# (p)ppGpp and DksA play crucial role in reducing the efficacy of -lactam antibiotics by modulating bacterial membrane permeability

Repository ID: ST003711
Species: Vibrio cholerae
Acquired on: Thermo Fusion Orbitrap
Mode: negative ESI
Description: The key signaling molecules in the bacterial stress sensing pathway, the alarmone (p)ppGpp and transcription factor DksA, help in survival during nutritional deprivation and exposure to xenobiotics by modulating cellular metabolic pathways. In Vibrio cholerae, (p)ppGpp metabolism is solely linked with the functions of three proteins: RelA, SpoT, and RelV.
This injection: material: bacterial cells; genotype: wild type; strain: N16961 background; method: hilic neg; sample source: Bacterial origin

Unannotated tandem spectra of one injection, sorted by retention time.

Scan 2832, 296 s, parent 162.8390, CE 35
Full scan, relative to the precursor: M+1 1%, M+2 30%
61.9879 18
62.9162 9
84.0070 12
89.9286 10
114.9058 9
162.8386 100

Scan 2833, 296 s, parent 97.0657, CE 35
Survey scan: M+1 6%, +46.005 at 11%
55.5547 36
56.7949 41
60.1565 32
60.9619 35
60.9926 100
89.8913 39
90.6073 35
90.6696 43
92.5407 35

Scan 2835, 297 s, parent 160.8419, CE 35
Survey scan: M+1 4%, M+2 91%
55.8847 8
59.5248 9
65.0723 9
73.8871 9
74.4964 9
110.7260 10
113.6440 11
126.2378 9
147.6308 8
160.8417 100

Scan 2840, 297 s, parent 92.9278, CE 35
53.0974 50
57.2799 45
63.3819 49
64.1042 49
64.1992 55
65.0141 100
66.0270 46
70.4161 48
79.6409 47

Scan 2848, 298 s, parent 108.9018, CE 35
53.5456 89
54.3980 94
60.3483 91
62.5420 89
76.0071 95
82.4041 100

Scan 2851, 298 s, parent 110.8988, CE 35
61.0507 100
64.9177 95
65.9628 92

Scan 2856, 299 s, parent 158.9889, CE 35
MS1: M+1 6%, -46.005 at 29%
59.0135 100
60.0167 3
61.0177 5
131.8819 2

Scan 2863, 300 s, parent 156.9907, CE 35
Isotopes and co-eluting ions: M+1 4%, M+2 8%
59.0135 100

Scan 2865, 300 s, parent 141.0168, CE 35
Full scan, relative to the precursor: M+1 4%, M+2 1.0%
59.0135 100

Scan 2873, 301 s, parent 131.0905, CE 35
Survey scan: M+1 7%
54.0288 27
96.8613 28
131.0901 100

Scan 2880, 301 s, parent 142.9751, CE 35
59.0135 100

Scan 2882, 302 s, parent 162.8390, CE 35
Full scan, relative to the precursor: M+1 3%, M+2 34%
61.9879 15
91.8758 9
105.0217 10
162.8386 100

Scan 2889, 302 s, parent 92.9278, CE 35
52.2424 47
53.9405 42
54.3718 42
62.8894 49
65.0139 100
66.1513 43

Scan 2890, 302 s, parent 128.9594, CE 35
60.1475 100
61.8408 91
104.2243 76
118.5788 89

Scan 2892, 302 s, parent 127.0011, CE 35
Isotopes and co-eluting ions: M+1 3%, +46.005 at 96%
52.4564 7
59.0135 100
60.4778 9
63.3582 8
64.2172 7
65.1942 7
112.2951 8

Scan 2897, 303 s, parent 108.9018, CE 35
59.9259 94
62.9273 95
78.0459 95
79.0717 100

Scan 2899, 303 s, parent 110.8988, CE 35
50.7437 85
51.3806 95
53.0042 82
92.6578 100

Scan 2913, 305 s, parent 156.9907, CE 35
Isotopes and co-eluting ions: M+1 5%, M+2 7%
59.0135 100

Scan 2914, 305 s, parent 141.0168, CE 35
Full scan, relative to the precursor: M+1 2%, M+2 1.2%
59.0135 100

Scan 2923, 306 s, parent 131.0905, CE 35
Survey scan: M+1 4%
57.9971 28
87.0446 100
108.0659 33
122.0999 36
131.0901 87

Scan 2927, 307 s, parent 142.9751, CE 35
59.0135 100

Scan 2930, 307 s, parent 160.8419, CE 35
55.8779 19
58.2148 17
63.4840 14
67.5285 18
85.9244 15
94.8167 15
116.2317 17
116.7627 16
160.8416 100

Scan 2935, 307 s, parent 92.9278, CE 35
59.0134 100
65.0142 86
70.9003 59

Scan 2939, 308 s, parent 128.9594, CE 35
59.6735 65
71.1556 100
74.6051 72
78.6283 73

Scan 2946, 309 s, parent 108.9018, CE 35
55.9937 69
75.0884 64
92.1170 78
108.9013 100

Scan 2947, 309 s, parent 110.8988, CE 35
59.7461 98
63.5367 97
81.3144 95
84.6684 100

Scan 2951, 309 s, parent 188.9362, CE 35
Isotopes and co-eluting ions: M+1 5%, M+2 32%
59.0135 16
71.0136 79
87.0083 12
115.0033 100

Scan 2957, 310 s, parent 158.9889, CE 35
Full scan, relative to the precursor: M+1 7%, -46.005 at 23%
59.0135 100
60.0168 4
61.0176 5
149.9874 2
149.9942 2

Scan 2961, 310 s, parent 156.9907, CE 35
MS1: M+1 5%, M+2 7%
59.0135 100

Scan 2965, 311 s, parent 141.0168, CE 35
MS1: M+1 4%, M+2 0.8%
59.0135 100

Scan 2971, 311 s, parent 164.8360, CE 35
51.0418 38
55.6748 37
62.4012 43
63.4514 38
66.9876 45
77.2167 44
79.2858 45
81.1848 43
88.6690 37
105.5898 37
164.8356 100

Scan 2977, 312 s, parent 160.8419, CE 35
53.0304 9
56.9628 8
59.0135 16
59.0490 8
72.9709 8
120.8377 8
123.8648 9
160.8416 100

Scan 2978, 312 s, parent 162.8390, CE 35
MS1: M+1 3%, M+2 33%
67.7296 9
88.6432 9
97.6664 8
110.7891 9
132.5476 9
158.6159 10
159.5631 11
162.8385 100

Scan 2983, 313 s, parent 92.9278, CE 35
59.0135 71
62.0346 57
65.0141 100
65.9982 63

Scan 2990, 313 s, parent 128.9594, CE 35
51.3631 91
58.0057 100
64.3129 99
64.9044 97
86.1731 90
123.5681 89

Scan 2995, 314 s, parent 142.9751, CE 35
59.0135 100

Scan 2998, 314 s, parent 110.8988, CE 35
54.6286 93
56.5641 98
63.5491 100
67.5016 89
69.4787 91
72.2219 100
84.2690 96
100.2026 99

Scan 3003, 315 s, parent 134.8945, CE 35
59.0133 10
92.0248 10
99.9255 55
107.0356 17
134.8942 100

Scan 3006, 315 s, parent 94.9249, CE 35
51.2192 90
52.8147 83
61.2641 86
69.1659 100
84.4653 82

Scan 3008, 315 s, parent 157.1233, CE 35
59.0135 100

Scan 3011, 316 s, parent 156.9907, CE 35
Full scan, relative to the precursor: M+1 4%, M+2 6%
59.0135 100

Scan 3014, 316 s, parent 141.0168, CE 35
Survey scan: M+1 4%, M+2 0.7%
59.0135 100

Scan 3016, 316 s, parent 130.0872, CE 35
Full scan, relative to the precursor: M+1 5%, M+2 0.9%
52.3182 12
57.9270 12
62.0009 11
63.1412 11
72.7689 11
76.7039 11
85.7783 11
117.5720 13
130.0869 100

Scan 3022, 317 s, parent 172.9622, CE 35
54.6213 11
56.6967 13
63.2962 13
71.0134 16
74.3934 13
85.0292 100
99.2542 14
115.0031 23

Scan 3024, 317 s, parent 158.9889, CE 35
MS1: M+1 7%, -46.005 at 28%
59.0135 100
60.0168 2
61.0176 5

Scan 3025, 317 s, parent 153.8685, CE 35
69.0462 22
149.9803 29
150.0016 41
150.0076 31
153.8679 100

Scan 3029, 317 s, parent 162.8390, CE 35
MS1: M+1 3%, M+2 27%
51.9054 13
60.9754 12
87.9726 11
88.0531 13
100.9246 12
106.0567 12
107.0588 11
162.8386 100

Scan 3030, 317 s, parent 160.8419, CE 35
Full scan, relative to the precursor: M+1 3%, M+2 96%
53.0754 12
59.0134 20
71.0133 10
83.0348 13
159.1681 13
160.8415 100

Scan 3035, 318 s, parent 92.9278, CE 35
59.0134 87
64.0063 46
65.0140 100
85.9209 35

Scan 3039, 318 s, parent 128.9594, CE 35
50.3888 76
55.5853 76
59.0135 85
61.4281 76
61.5762 79
67.5141 81
72.4858 94
74.1176 80
83.1421 75
95.9990 91
113.3687 76
116.5896 100

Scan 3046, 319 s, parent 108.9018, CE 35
52.9377 85
59.2039 100
103.1587 88

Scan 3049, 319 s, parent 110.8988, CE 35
58.9758 90
92.0188 96
94.0106 100

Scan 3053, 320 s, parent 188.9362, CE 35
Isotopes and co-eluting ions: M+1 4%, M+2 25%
59.0134 68
66.0884 44
71.0134 100
78.0884 40
98.0086 41
115.0030 66
120.8648 44
144.9500 46
167.2020 43
182.9145 40

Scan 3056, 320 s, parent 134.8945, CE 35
59.0133 18
75.0343 15
75.0370 13
99.9252 36
107.0356 25
107.0500 15
134.8943 100

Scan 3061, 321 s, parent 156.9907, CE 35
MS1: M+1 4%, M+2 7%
59.0135 100

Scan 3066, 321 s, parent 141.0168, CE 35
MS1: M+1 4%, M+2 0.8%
59.0135 100

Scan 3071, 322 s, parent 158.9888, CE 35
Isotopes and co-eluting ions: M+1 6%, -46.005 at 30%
59.0135 100
60.0168 4
61.0176 7
88.0399 4
115.0869 2

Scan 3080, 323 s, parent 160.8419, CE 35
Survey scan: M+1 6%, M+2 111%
51.7895 18
59.0134 32
71.0132 26
94.7782 17
95.8288 19
146.2086 19
148.3401 18
160.8417 100

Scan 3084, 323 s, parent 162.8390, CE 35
82.0926 28
133.0258 25
140.0876 31
162.8384 100

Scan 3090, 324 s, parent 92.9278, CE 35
59.0135 77
65.0140 100
65.9981 83
77.9697 60
